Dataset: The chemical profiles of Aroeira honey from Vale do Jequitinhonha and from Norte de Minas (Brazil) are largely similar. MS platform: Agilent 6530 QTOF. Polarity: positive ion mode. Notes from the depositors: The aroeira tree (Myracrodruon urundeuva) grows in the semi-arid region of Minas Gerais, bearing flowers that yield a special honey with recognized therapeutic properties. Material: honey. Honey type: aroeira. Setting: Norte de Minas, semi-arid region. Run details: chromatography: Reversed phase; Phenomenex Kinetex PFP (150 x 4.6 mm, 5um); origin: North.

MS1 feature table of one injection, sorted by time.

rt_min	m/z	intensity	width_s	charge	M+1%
2.13	123.117	1.0e3	6	-	-
2.15	218.931	1.7e3	8	-	-
2.15	127.039	1.2e3	5	-	-
2.15	134.943	1.1e3	5	-	-
2.16	118.086	2.0e3	4	-	-
2.16	122.967	1.8e3	5	-	-
2.16	175.920	1.5e3	5	-	-
2.17	193.930	1.7e3	37	-	-
2.17	140.956	2.8e3	6	-	-
2.17	121.029	2.3e3	6	-	-
2.17	152.979	1.4e3	6	-	-
2.17	271.263	1.3e3	3	-	-
2.17	137.964	1.2e3	4	-	-
2.17	106.972	9.8e2	8	-	-
2.18	138.964	2.7e3	6	-	-
2.18	122.054	1.3e3	5	-	-
2.19	274.142	2.0e3	6	-	-
2.19	150.114	9.6e2	3	-	-
2.20	274.138	1.8e3	5	-	-
2.20	130.087	1.3e3	3	-	-
2.20	122.098	1.2e3	5	-	-
2.21	238.117	1.4e3	4	-	-
2.22	431.242	1.6e3	7	-	-
2.22	130.007	1.2e3	4	-	-
2.23	196.876	1.8e3	3	-	-
2.23	264.845	3.9e3	3	-	-
2.23	258.899	2.1e3	2	-	-
2.23	320.870	1.2e3	3	-	-
2.24	124.922	3.6e3	3	-	-
2.24	292.846	2.9e3	2	-	-
2.24	336.845	2.8e3	3	-	-
2.24	190.913	2.0e3	2	-	-
2.24	432.770	1.5e3	2	-	-
2.24	208.884	1.4e3	3	-	-
2.24	442.798	1.3e3	2	-	-
2.24	516.728	1.0e3	3	-	-
2.24	510.779	9.6e2	3	-	-
2.25	280.819	3.3e3	3	-	-
2.25	266.843	2.3e3	3	-	-
2.25	116.891	1.0e3	4	-	-
2.25	270.792	9.8e2	3	-	-
2.26	214.851	1.2e3	4	-	-
2.27	457.273	2.5e3	6	-	-
2.27	231.987	1.5e3	3	-	-
2.28	409.272	2.9e3	6	1	30
2.28	369.278	9.6e2	7	-	-
2.28	144.066	3.0e3	4	-	-
2.28	202.069	2.7e3	3	-	-
2.28	394.045	1.1e3	4	-	-
2.29	356.085	3.6e3	4	-	-
2.29	246.096	1.9e3	3	-	-
2.29	345.147	1.2e3	8	-	-
2.29	378.072	9.5e2	5	-	-
2.30	175.119	3.5e3	3	-	-
2.30	288.110	2.2e3	3	-	-
2.30	166.959	1.9e3	7	-	-
2.31	224.113	3.5e3	4	-	-
2.31	340.113	3.0e3	8	1	27
2.31	254.115	2.2e3	4	-	-
2.31	272.125	1.8e3	4	-	-
2.31	312.130	1.7e3	4	-	-
2.31	140.956	1.5e3	5	-	-
2.31	193.929	1.3e3	5	-	-
2.31	168.075	1.1e3	7	-	-
2.31	462.174	1.0e3	5	-	-
2.32	188.092	4.2e3	5	-	-
2.32	273.109	2.1e3	5	-	-
2.32	176.092	2.0e3	4	-	-
2.32	236.111	1.6e3	3	-	-
2.32	134.893	1.5e3	4	-	-
2.32	189.159	1.5e3	5	-	-
2.32	386.168	1.2e3	6	-	-
2.32	218.931	1.1e3	7	-	-
2.32	297.241	1.0e3	4	-	-
2.32	264.098	1.0e3	4	-	-
2.32	122.057	9.7e2	7	-	-
2.33	146.081	2.7e3	6	-	-
2.33	120.953	2.5e3	5	-	-
2.33	131.930	2.4e3	6	-	-
2.33	294.116	1.8e3	4	-	-
2.33	125.034	1.7e3	7	-	-
2.33	391.283	1.4e3	5	-	-
2.33	100.933	1.3e3	7	-	-
2.33	138.964	2.2e3	7	-	-
2.33	152.904	1.9e3	7	-	-
2.33	368.157	1.6e3	8	-	-
2.33	152.071	1.4e3	6	-	-
2.33	122.967	1.2e3	5	-	-
2.33	100.957	1.1e3	6	-	-
2.33	198.931	1.1e3	5	-	-
2.33	542.147	1.1e3	6	-	-
2.33	393.301	1.0e3	3	-	-
2.34	118.087	2.1e3	6	-	-
2.34	128.951	1.7e3	7	-	-
2.34	141.002	1.4e3	6	-	-
2.35	413.267	2.5e3	8	-	-
2.35	170.083	1.3e3	11	-	-
2.35	129.101	1.0e3	5	-	-
2.36	251.035	2.8e3	3	-	-
2.36	122.096	2.4e3	3	-	-
